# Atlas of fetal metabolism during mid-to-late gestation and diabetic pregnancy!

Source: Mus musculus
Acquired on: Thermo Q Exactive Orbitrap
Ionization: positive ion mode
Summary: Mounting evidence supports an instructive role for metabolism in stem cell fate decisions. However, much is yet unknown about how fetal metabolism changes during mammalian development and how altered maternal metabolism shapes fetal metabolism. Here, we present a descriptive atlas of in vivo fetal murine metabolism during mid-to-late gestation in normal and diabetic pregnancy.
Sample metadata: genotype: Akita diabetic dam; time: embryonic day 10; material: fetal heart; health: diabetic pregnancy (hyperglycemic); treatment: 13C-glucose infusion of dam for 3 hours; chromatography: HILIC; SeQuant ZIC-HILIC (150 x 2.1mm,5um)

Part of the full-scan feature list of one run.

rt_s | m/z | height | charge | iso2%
1098 | 116.0819 | 6.1e4 | - | -
1098 | 527.0166 | 5.7e4 | - | -
1098 | 358.9925 | 5.6e4 | - | -
1098 | 274.9881 | 4.8e4 | - | -
1098 | 212.9715 | 4.4e4 | - | -
1098 | 106.9838 | 4.4e4 | - | -
1101 | 623.8276 | 3.7e5 | - | -
1101 | 791.7923 | 2.9e5 | - | -
1101 | 833.7818 | 2.7e5 | - | -
1101 | 234.9541 | 2.7e5 | - | -
1101 | 938.2750 | 2.4e5 | - | -
1101 | 72.7581 | 2.1e5 | - | -
1101 | 874.3021 | 2.1e5 | - | -
1101 | 234.8752 | 2.0e5 | - | -
1101 | 379.9154 | 2.0e5 | - | -
1101 | 549.3654 | 2.0e5 | - | -
1101 | 896.2841 | 2.0e5 | 2 | -
1101 | 146.1648 | 1.8e5 | - | -
1101 | 251.9437 | 1.8e5 | - | -
1101 | 209.9720 | 1.8e5 | - | -
1101 | 127.9693 | 1.7e5 | - | -
1101 | 104.0084 | 1.6e5 | - | -
1101 | 781.3024 | 1.5e5 | - | -
1101 | 296.9348 | 1.5e5 | - | -
1101 | 401.8972 | 1.5e5 | - | -
1101 | 742.7545 | 1.4e5 | - | -
1101 | 999.7750 | 1.4e5 | - | -
1101 | 886.7619 | 1.4e5 | - | -
1101 | 296.8580 | 1.3e5 | - | -
1101 | 423.8791 | 1.1e5 | - | -
1101 | 75.2005 | 1.1e5 | - | -
1101 | 234.8229 | 9.7e4 | - | -
1101 | 91.4206 | 8.8e4 | - | -
1101 | 380.9809 | 8.7e4 | - | -
1101 | 413.8562 | 8.6e4 | - | -
1101 | 292.9201 | 8.4e4 | - | -
1101 | 949.2667 | 7.8e4 | - | -
1101 | 463.8712 | 7.6e4 | - | -
1101 | 212.9686 | 7.5e4 | - | -
1101 | 897.7550 | 7.4e4 | - | -
1101 | 360.8765 | 5.5e4 | - | -
1104 | 128.9330 | 2.4e5 | - | -
1104 | 212.0322 | 2.2e5 | - | -
1104 | 128.9754 | 1.5e5 | - | -
1104 | 393.8614 | 1.5e5 | - | -
1104 | 463.8976 | 1.3e5 | - | -
1104 | 382.8771 | 1.3e5 | - | -
1104 | 970.7809 | 1.1e5 | - | -
1104 | 547.8797 | 1.0e5 | - | -
1104 | 234.9330 | 8.9e4 | - | -
1104 | 166.9745 | 7.6e4 | - | -
1104 | 499.8169 | 6.4e4 | - | -
1104 | 616.8135 | 6.4e4 | - | -
1104 | 106.9597 | 4.2e4 | - | -
1107 | 168.9166 | 1.2e5 | - | -
1107 | 128.8366 | 9.7e4 | - | -
1107 | 82.0267 | 6.4e4 | - | -
1107 | 202.9210 | 5.8e4 | - | -
1107 | 142.9477 | 4.7e4 | - | -
1110 | 892.7793 | 1.5e5 | - | -
1110 | 850.7879 | 1.4e5 | - | -
1110 | 934.7702 | 1.1e5 | - | -
1110 | 168.9301 | 7.4e4 | - | -
1110 | 620.8227 | 6.4e4 | - | -
1110 | 235.0799 | 4.4e4 | - | -
1113 | 128.9713 | 3.7e5 | - | -
1113 | 640.8329 | 2.6e5 | - | -
1113 | 682.8235 | 2.5e5 | - | -
1113 | 724.8142 | 2.2e5 | - | -
1113 | 629.8418 | 2.0e5 | - | -
1113 | 671.8326 | 1.9e5 | - | -
1113 | 766.8050 | 1.8e5 | - | -
1113 | 735.8043 | 1.7e5 | - | -
1113 | 598.8411 | 1.7e5 | - | -
1113 | 587.8506 | 1.6e5 | - | -
1113 | 693.8147 | 1.6e5 | - | -
1113 | 808.7979 | 1.6e5 | - | -
1113 | 651.8234 | 1.4e5 | - | -
1113 | 609.8322 | 1.3e5 | - | -
1113 | 755.8149 | 1.3e5 | - | -
1113 | 713.8235 | 1.3e5 | - | -
1113 | 567.8413 | 1.2e5 | - | -
1113 | 819.7871 | 9.9e4 | - | -
1113 | 168.9136 | 8.8e4 | - | -
1113 | 704.8050 | 7.8e4 | - | -
1113 | 746.7969 | 6.2e4 | - | -
1116 | 710.8199 | 3.6e5 | - | -
1116 | 816.7838 | 2.8e5 | - | -
1116 | 900.7661 | 2.1e5 | - | -
1116 | 754.7837 | 1.6e5 | - | -
1116 | 568.7828 | 1.4e5 | - | -
1116 | 546.8013 | 1.2e5 | - | -
1116 | 984.7482 | 1.1e5 | - | -
1116 | 838.7656 | 9.5e4 | - | -
1116 | 714.7653 | 9.2e4 | - | -
1116 | 922.7473 | 9.0e4 | - | -
1116 | 556.8504 | 8.6e4 | - | -
1116 | 652.7653 | 8.0e4 | - | -
1116 | 878.7840 | 7.5e4 | - | -
1116 | 386.9074 | 7.3e4 | - | -
